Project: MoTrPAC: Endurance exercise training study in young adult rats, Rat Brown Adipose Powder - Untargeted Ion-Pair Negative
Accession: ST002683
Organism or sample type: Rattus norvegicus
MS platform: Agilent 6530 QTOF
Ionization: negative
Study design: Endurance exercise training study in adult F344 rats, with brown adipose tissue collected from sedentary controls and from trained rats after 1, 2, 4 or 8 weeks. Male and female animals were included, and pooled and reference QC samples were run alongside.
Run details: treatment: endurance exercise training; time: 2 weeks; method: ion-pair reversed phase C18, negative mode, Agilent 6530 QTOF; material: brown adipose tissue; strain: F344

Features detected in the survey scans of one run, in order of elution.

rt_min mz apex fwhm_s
5.75 399.029 4.9e3 6
5.75 302.066 4.7e3 6
5.75 464.033 2.3e3 6
5.77 434.990 3.0e3 4
5.77 471.106 2.2e3 7
5.77 427.963 2.1e3 17
5.78 436.952 2.0e3 3
5.80 263.994 2.2e3 48
5.82 236.973 2.5e3 9
5.82 447.924 2.0e3 8
5.83 462.923 2.2e3 5
5.85 130.945 7.8e3 62
5.85 365.920 5.1e3 9
5.87 234.977 6.3e3 8
5.87 119.036 3.2e3 11
5.87 321.963 2.6e3 6
5.88 103.921 2.2e3 23
5.90 102.977 7.6e3 9
5.90 344.969 3.9e3 4
5.90 500.128 3.4e3 4
5.92 308.100 8.0e3 6
5.92 437.072 3.5e3 3
5.92 185.014 2.5e3 4
5.92 591.178 2.2e3 5
5.92 290.946 2.0e3 21
5.93 129.020 8.9e3 9
5.93 87.010 8.3e3 4
5.93 787.839 7.9e3 3
5.93 401.058 5.0e3 6
5.93 462.980 4.0e3 4
5.93 560.957 3.9e3 4
5.93 965.999 3.5e3 5
5.93 483.981 3.3e3 3
5.93 448.962 2.7e3 3
5.93 419.070 2.6e3 5
5.93 383.047 2.5e3 9
5.93 365.004 2.2e3 3
5.93 674.898 2.1e3 4
5.93 378.110 2.1e3 5
5.95 1023.980 9.9e3 4
5.95 1130.030 9.0e3 4
5.95 680.046 7.4e3 4
5.95 316.036 7.3e3 5
5.95 343.022 7.1e3 4
5.95 790.655 5.6e3 5
5.95 1079.941 4.9e3 4
5.95 737.744 4.5e3 4
5.95 857.701 3.8e3 5
5.95 1035.935 3.8e3 3
5.95 396.002 2.9e3 4
5.95 641.772 2.8e3 3
5.95 448.817 2.5e3 5
5.95 288.997 2.5e3 6
5.95 307.008 2.0e3 3
5.95 163.026 2.0e3 5
5.97 446.821 5.9e3 6
5.97 586.854 5.2e3 4
5.97 510.859 4.1e3 6
5.97 285.023 2.0e3 5
5.98 618.162 7.7e3 4
5.98 716.138 4.3e3 4
5.98 101.026 4.2e3 5
5.98 544.798 4.1e3 6
5.98 642.775 3.2e3 5
5.98 688.071 2.8e3 3
5.98 642.125 2.2e3 4
5.98 722.778 2.0e3 5
6.00 216.929 9.4e3 9
6.00 428.849 7.2e3 9
6.00 728.795 5.6e3 5
6.00 762.731 5.0e3 6
6.00 836.097 3.8e3 4
6.00 322.827 3.8e3 4
6.00 198.918 3.1e3 9
6.00 800.003 3.0e3 8
6.00 664.756 2.8e3 8
6.00 860.708 2.6e3 7
6.00 764.730 2.6e3 6
6.00 320.826 2.5e3 4
6.00 346.297 2.2e3 4
6.00 934.073 2.1e3 4
6.00 808.032 2.0e3 6
6.02 842.737 7.3e3 6
6.02 388.066 3.5e3 5
6.02 980.667 2.1e3 5
6.03 646.784 6.4e3 7
6.03 750.777 5.9e3 5
6.03 864.719 5.7e3 6
6.03 848.753 3.9e3 5
6.03 962.695 3.2e3 6
6.03 336.888 3.1e3 12
6.03 956.677 2.7e3 6
6.03 290.088 2.4e3 4
6.03 882.691 2.3e3 6
6.05 132.901 9.0e3 15
6.05 434.865 6.8e3 7
6.05 137.892 5.7e3 15
6.05 652.801 5.2e3 7
6.05 548.806 3.3e3 12
6.05 766.743 2.6e3 9
